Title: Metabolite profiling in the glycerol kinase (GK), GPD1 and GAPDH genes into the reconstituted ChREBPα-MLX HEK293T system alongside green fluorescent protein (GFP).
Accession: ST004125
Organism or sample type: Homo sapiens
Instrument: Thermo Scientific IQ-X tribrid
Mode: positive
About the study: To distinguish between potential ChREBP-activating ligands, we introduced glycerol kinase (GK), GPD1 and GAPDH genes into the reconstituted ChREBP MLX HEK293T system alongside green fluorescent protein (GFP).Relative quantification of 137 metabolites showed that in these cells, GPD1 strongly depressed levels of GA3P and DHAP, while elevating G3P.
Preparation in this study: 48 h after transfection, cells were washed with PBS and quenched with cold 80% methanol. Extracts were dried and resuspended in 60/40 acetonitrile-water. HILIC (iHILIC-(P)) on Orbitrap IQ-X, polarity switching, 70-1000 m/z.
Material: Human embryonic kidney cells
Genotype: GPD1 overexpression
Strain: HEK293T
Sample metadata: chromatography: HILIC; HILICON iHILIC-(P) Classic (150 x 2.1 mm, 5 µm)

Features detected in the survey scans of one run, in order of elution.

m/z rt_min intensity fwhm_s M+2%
129.102 4.20 5.5e4 12 -
161.092 4.20 4.7e4 13 -
291.049 4.20 3.7e4 13 -
145.097 4.20 3.3e4 15 -
275.106 4.22 3.7e5 9 -
266.056 4.22 3.1e5 10 9
86.060 4.22 2.1e5 21 -
260.186 4.22 1.1e5 19 -
175.108 4.22 9.6e4 9 -
132.066 4.22 7.8e4 12 -
170.093 4.22 6.6e4 10 -
276.102 4.22 5.9e4 9 -
245.150 4.22 5.0e4 16 -
179.049 4.22 4.9e4 24 -
259.074 4.22 3.6e4 7 -
305.171 4.22 3.4e4 9 -
132.102 4.25 4.5e5 19 -
190.108 4.25 3.7e5 22 -
221.092 4.25 3.1e5 7 -
120.066 4.25 2.7e5 22 -
250.082 4.25 2.3e5 18 -
203.082 4.25 1.7e5 7 -
275.160 4.25 1.5e5 12 -
234.077 4.25 9.9e4 13 -
568.159 4.25 8.7e4 6 -
306.077 4.25 8.5e4 10 -
152.032 4.25 8.2e4 6 -
309.145 4.25 7.5e4 9 -
288.156 4.25 5.9e4 10 -
154.086 4.25 5.3e4 19 -
408.198 4.25 4.6e4 9 -
292.139 4.25 4.0e4 12 -
175.087 4.25 3.8e4 10 -
210.113 4.25 3.4e4 68 -
276.144 4.27 6.1e5 16 -
192.102 4.27 3.2e5 12 -
532.254 4.27 1.6e5 22 -
176.092 4.27 1.4e5 7 -
186.087 4.27 1.2e5 7 -
330.060 4.27 1.2e5 7 -
467.200 4.27 8.5e4 7 -
226.108 4.27 6.0e4 9 -
200.103 4.27 5.5e4 7 -
208.100 4.27 5.3e4 6 -
229.096 4.27 5.3e4 9 -
314.171 4.27 4.6e4 16 -
213.087 4.27 4.4e4 6 -
299.118 4.27 4.0e4 7 -
370.102 4.27 3.4e4 13 -
182.092 4.27 3.4e4 7 -
196.074 4.27 3.3e4 7 -
152.057 4.30 2.4e5 12 -
309.091 4.30 1.3e5 9 -
276.181 4.32 4.0e5 13 -
208.064 4.32 8.1e4 9 -
191.103 4.32 6.8e4 9 -
268.118 4.32 5.8e4 6 -
315.228 4.35 3.7e5 9 -
274.092 4.35 2.3e5 10 -
292.103 4.35 1.7e5 10 -
226.083 4.35 1.6e5 9 -
114.091 4.35 3.3e4 21 -
324.129 4.37 1.6e5 10 -
110.071 4.37 5.5e4 9 -
102.128 4.40 2.9e5 36 -
479.179 4.40 2.8e5 9 -
218.122 4.40 2.2e5 6 -
147.077 4.40 1.7e5 7 -
252.123 4.40 1.6e5 7 -
341.182 4.40 1.4e5 25 -
169.097 4.40 1.3e5 7 -
159.115 4.40 1.2e5 9 -
459.170 4.40 1.2e5 4 -
174.076 4.40 1.1e5 7 -
220.095 4.40 1.1e5 7 -
371.193 4.40 1.1e5 6 -
365.208 4.40 6.4e4 12 -
146.118 4.42 5.4e5 12 -
83.060 4.42 4.6e5 55 -
375.250 4.42 3.2e5 7 -
384.177 4.42 2.8e5 9 -
100.112 4.42 2.4e5 19 -
148.061 4.42 1.9e5 4 -
212.074 4.42 1.8e5 10 -
253.130 4.42 1.8e5 7 -
167.083 4.42 1.6e5 4 -
260.150 4.42 1.2e5 6 -
436.187 4.42 1.1e5 9 -
106.050 4.42 9.6e4 6 -
284.161 4.42 9.3e4 31 -
230.139 4.42 9.3e4 7 -
295.129 4.42 9.2e4 4 -
761.589 4.42 8.8e4 15 -
310.202 4.42 8.1e4 9 -
261.145 4.42 7.7e4 21 -
160.097 4.42 6.7e4 6 -
119.090 4.42 6.3e4 146 -
159.065 4.45 4.5e5 13 -
159.076 4.45 9.8e4 6 -
732.555 4.45 9.1e4 15 -
536.196 4.45 6.6e4 16 -
190.086 4.47 1.7e5 12 -
107.049 4.49 6.4e5 10 -
219.137 4.49 5.2e5 13 -
241.111 4.49 4.1e5 22 -
85.029 4.49 3.5e5 12 -
148.076 4.49 2.4e5 9 -
435.270 4.49 2.3e5 7 -
268.133 4.49 2.2e5 7 -
118.065 4.49 1.7e5 9 -
165.523 4.49 1.6e5 10 -
166.652 4.49 1.5e5 13 -
93.070 4.49 1.3e5 7 -
218.991 4.49 8.1e4 15 -
548.298 4.49 7.5e4 13 -
102.092 4.49 5.6e4 21 -
298.115 4.52 3.3e5 9 -
91.054 4.52 1.4e5 10 -
187.127 4.52 1.3e5 190 -
77.039 4.52 1.1e5 12 -
425.207 4.52 9.1e4 16 -
239.148 4.52 5.9e4 16 -
379.165 4.54 1.8e5 6 -
234.098 4.54 1.3e5 7 -
172.061 4.57 6.6e5 7 -
227.043 4.57 2.8e5 7 -
211.069 4.57 1.8e5 6 -
171.076 4.57 1.7e5 6 -
139.098 4.57 1.5e5 13 -
324.129 4.57 9.4e4 7 -
713.372 4.57 9.3e4 18 -
297.159 4.57 7.4e4 7 -
196.108 4.59 1.7e5 7 -
239.139 4.62 7.5e4 24 -
461.255 4.64 1.4e5 10 -
114.055 4.64 8.9e4 20 -
164.057 4.64 8.1e4 8 -
310.202 4.64 4.9e4 23 -
133.080 4.64 4.5e4 26 -
532.254 4.64 3.5e4 12 -
88.076 4.67 2.5e5 12 -
203.103 4.67 1.7e5 9 -
228.089 4.67 5.8e4 14 -
146.081 4.67 4.9e4 20 -
188.111 4.67 4.6e4 20 -
248.125 4.67 4.6e4 8 -
132.066 4.67 4.1e4 18 -
231.098 4.67 3.4e4 8 -
227.139 4.69 2.6e5 20 -
205.082 4.69 1.6e5 15 -
266.055 4.69 1.2e5 18 -
243.038 4.69 1.0e5 8 -
202.180 4.69 7.8e4 24 -
131.118 4.69 7.1e4 23 -
402.359 4.69 6.6e4 11 -
227.064 4.69 5.8e4 8 -
164.074 4.69 5.1e4 9 -
89.071 4.69 4.9e4 9 -
100.076 4.69 4.6e4 21 -
263.084 4.69 4.2e4 20 -
365.208 4.69 3.7e4 18 -
240.124 4.69 3.3e4 8 -
246.134 4.69 3.2e4 12 -
312.112 4.72 1.8e5 11 -
172.116 4.72 1.2e5 26 -
210.113 4.72 1.1e5 11 -
250.082 4.72 1.0e5 20 -
267.109 4.72 9.3e4 9 -
203.139 4.72 8.8e4 26 -
218.103 4.72 7.0e4 17 -
112.046 4.72 6.2e4 5 -
228.113 4.72 6.1e4 17 -
144.108 4.72 6.1e4 8 -
82.053 4.72 3.9e4 21 -
121.966 4.72 3.7e4 20 -
113.048 4.74 1.3e5 11 -
105.074 4.74 6.5e4 23 -
95.024 4.74 5.1e4 11 -
400.245 4.74 4.5e4 23 -
157.097 4.74 4.1e4 20 -
127.087 4.74 4.0e4 18 -
413.142 4.74 4.0e4 9 -
219.171 4.77 2.2e5 8 -
111.055 4.77 1.2e5 14 -
228.110 4.77 9.1e4 20 -
228.086 4.77 8.5e4 17 -
158.154 4.77 7.4e4 23 -
243.171 4.77 6.5e4 11 -
341.157 4.77 6.0e4 11 -
439.187 4.77 3.8e4 17 -
102.128 4.79 3.2e5 26 -
172.097 4.79 2.4e5 11 -
151.144 4.79 1.2e5 6 -
150.055 4.79 1.2e5 20 -
147.077 4.79 9.7e4 30 -
237.124 4.79 7.3e4 20 -
169.097 4.79 7.3e4 21 -
182.191 4.79 5.2e4 20 -
120.102 4.79 5.1e4 18 -
162.113 4.79 4.9e4 11 -
194.104 4.79 3.8e4 8 -
201.124 4.82 6.3e5 20 -
326.147 4.82 4.0e5 11 -
207.124 4.82 1.1e5 21 -
230.104 4.82 9.5e4 29 -
189.124 4.82 9.4e4 26 -
285.120 4.82 9.1e4 9 -
231.171 4.82 6.5e4 11 -
485.200 4.82 5.2e4 6 -
74.060 4.82 5.0e4 24 -
161.092 4.82 4.2e4 18 -
188.056 4.82 4.1e4 9 -
162.022 4.82 3.9e4 17 -
160.043 4.82 3.5e4 18 -
123.055 4.84 6.6e5 17 -
280.139 4.84 3.4e5 14 -
190.108 4.84 3.4e5 23 -
186.113 4.84 3.1e5 11 -
168.066 4.84 2.9e5 20 -
342.170 4.84 1.5e5 18 -
102.091 4.84 1.4e5 8 -
88.112 4.84 1.4e5 23 -
216.098 4.84 1.4e5 8 -
102.055 4.84 1.2e5 18 -
262.129 4.84 8.5e4 12 -
195.123 4.84 7.1e4 23 -
242.083 4.84 6.6e4 18 -
322.161 4.84 4.6e4 12 -
192.033 4.84 4.2e4 9 -
115.087 4.84 3.8e4 11 -
246.109 4.84 3.8e4 9 -
234.134 4.84 3.6e4 9 -
117.066 4.84 3.4e4 17 -
139.050 4.87 6.4e5 8 -
194.048 4.87 5.8e5 12 5
180.102 4.87 3.5e5 9 -
258.109 4.87 2.8e5 9 -
174.113 4.87 2.2e5 8 -
160.097 4.87 2.0e5 8 -
126.066 4.87 2.0e5 8 -
212.165 4.87 8.5e4 23 -
146.027 4.87 8.0e4 15 -
310.177 4.87 6.5e4 23 -
112.087 4.87 6.4e4 26 -
165.114 4.87 6.1e4 21 -
292.103 4.87 4.9e4 21 -
151.097 4.87 4.8e4 21 -
203.075 4.87 4.6e4 18 -
196.097 4.87 4.5e4 21 -
219.085 4.87 4.3e4 14 -
496.208 4.87 4.1e4 6 -
158.027 4.87 4.1e4 11 -
220.095 4.87 4.0e4 26 -
226.144 4.87 3.8e4 20 -
236.150 4.87 3.8e4 9 -
184.072 4.90 1.3e5 14 -
198.059 4.90 1.1e5 6 -
133.043 4.90 8.3e4 6 -
219.110 4.90 5.7e4 15 -
601.336 4.90 5.0e4 24 -
170.093 4.90 3.7e4 11 -
129.102 4.92 3.5e5 9 -
246.124 4.92 2.3e5 11 -
84.081 4.92 1.3e5 9 -
222.149 4.92 7.0e4 8 -
213.124 4.95 3.0e5 14 -
256.097 4.95 2.1e5 9 -
322.107 4.95 1.2e5 12 -
270.145 4.95 1.1e5 14 -
221.102 4.95 9.3e4 23 -
177.058 4.95 8.5e4 9 -
86.091 4.95 8.4e4 9 -
327.167 4.95 4.0e4 21 -
194.085 4.97 4.1e5 18 -
978.320 4.97 1.7e5 8 -
350.193 4.97 1.1e5 9 -
298.115 4.97 1.1e5 11 -
156.077 4.97 6.1e4 18 -
786.600 4.97 6.1e4 8 -
420.198 4.97 6.0e4 8 -
313.176 4.97 4.5e4 8 -
400.176 5.00 4.9e5 6 -
84.044 5.00 3.8e5 9 -
250.051 5.00 3.1e5 9 -
288.192 5.00 2.1e5 15 -
176.139 5.00 1.1e5 6 -
131.703 5.00 1.0e5 7 -
132.503 5.00 9.9e4 9 -
131.053 5.00 9.3e4 8 -
183.113 5.00 6.9e4 7 -
299.044 5.00 6.6e4 11 -
80.049 5.00 5.9e4 8 -
210.080 5.00 5.5e4 9 -
389.204 5.00 5.2e4 8 -
252.123 5.00 4.7e4 15 -
200.184 5.00 4.3e4 27 -
456.417 5.02 1.9e5 6 -
307.044 5.02 1.6e5 7 -
269.088 5.02 1.3e5 8 -
137.046 5.05 3.9e5 11 -
257.148 5.07 2.8e5 9 -
243.171 5.07 2.6e5 12 -
273.121 5.07 2.1e5 6 -
236.163 5.07 1.2e5 6 -
117.749 5.07 9.2e4 9 -
209.092 5.10 4.2e5 14 -
156.042 5.10 4.1e5 9 -
140.068 5.10 1.5e5 9 -
192.066 5.10 1.1e5 12 -
379.245 5.10 1.0e5 8 -
119.083 5.12 5.8e5 11 -
118.093 5.12 5.6e5 8 -
204.151 5.12 1.6e5 11 -
118.100 5.15 1.2e5 8 -
303.192 5.17 3.4e5 6 -
144.102 5.17 3.0e5 8 -
203.357 5.17 2.4e5 9 -
204.894 5.17 2.2e5 9 -
102.092 5.20 1.7e5 8 -
358.163 5.22 2.1e5 8 -
221.092 5.22 1.6e5 9 -
132.110 5.25 5.1e5 12 -
306.060 5.25 1.5e5 11 -
268.104 5.28 4.8e5 14 -
131.703 5.28 1.2e5 9 -
115.075 5.28 6.9e4 9 -
87.094 5.30 2.2e5 11 -
80.050 5.30 1.4e5 11 -
132.503 5.30 9.9e4 9 -
210.079 5.30 9.6e4 12 -
70.073 5.30 7.8e4 8 -
151.057 5.35 3.2e5 6 -
295.130 5.35 1.5e5 9 -
212.106 5.35 7.8e4 27 -
306.167 5.35 7.7e4 9 -
336.177 5.35 5.5e4 23 -
238.094 5.35 5.1e4 9 -
274.140 5.35 4.0e4 11 -
300.121 5.38 4.3e5 9 -
161.092 5.38 1.8e5 15 -
353.193 5.38 1.2e5 12 -
188.129 5.38 1.1e5 8 -
217.155 5.38 9.3e4 14 -
87.044 5.38 8.9e4 11 -
105.051 5.38 6.5e4 8 -
150.051 5.40 6.5e5 11 -
222.098 5.40 4.7e5 14 -
261.145 5.40 3.4e5 20 -
186.076 5.40 3.3e5 35 -
201.124 5.40 2.0e5 15 -
371.193 5.40 1.6e5 11 -
209.069 5.40 1.3e5 20 -
320.182 5.40 1.1e5 11 -
371.149 5.40 1.1e5 9 -
133.026 5.40 1.1e5 9 -
270.145 5.40 1.0e5 26 -
418.165 5.40 6.9e4 8 -
200.165 5.40 5.8e4 15 -
179.049 5.40 5.7e4 14 -
275.160 5.40 5.3e4 12 -
370.234 5.40 5.0e4 14 -
74.024 5.40 4.6e4 14 -
170.118 5.40 4.2e4 6 -
532.270 5.40 3.9e4 8 -
194.085 5.43 6.3e5 18 -
166.053 5.43 5.8e5 12 -
192.102 5.43 5.7e5 9 -
102.037 5.43 3.7e5 9 -
169.097 5.43 2.1e5 8 -
146.027 5.43 2.0e5 11 -
87.026 5.43 2.0e5 12 -
253.130 5.43 1.8e5 15 -
174.113 5.43 1.7e5 9 -
393.189 5.43 1.4e5 9 -
352.093 5.43 1.1e5 15 -
134.031 5.43 1.0e5 11 -
324.130 5.43 9.3e4 8 -
310.177 5.43 8.4e4 12 -
190.085 5.43 7.5e4 11 -
228.036 5.43 6.7e4 9 -
120.048 5.43 6.2e4 9 -
227.103 5.43 6.1e4 21 -
349.118 5.43 6.1e4 11 -
226.144 5.43 5.3e4 30 -
761.589 5.43 5.1e4 14 -
400.245 5.43 4.5e4 23 -
740.356 5.43 3.9e4 12 -
171.077 5.45 4.4e5 11 -
181.064 5.45 4.1e5 8 -
104.107 5.45 4.0e5 23 -
129.066 5.45 2.7e5 20 -
84.045 5.45 2.7e5 11 -
144.066 5.45 2.7e5 38 -
298.097 5.45 2.2e5 20 -
338.139 5.45 2.2e5 8 -
127.050 5.45 1.7e5 20 -
86.060 5.45 1.5e5 40 -
203.103 5.45 1.4e5 32 -
288.067 5.45 1.2e5 9 -
601.336 5.45 1.1e5 14 -
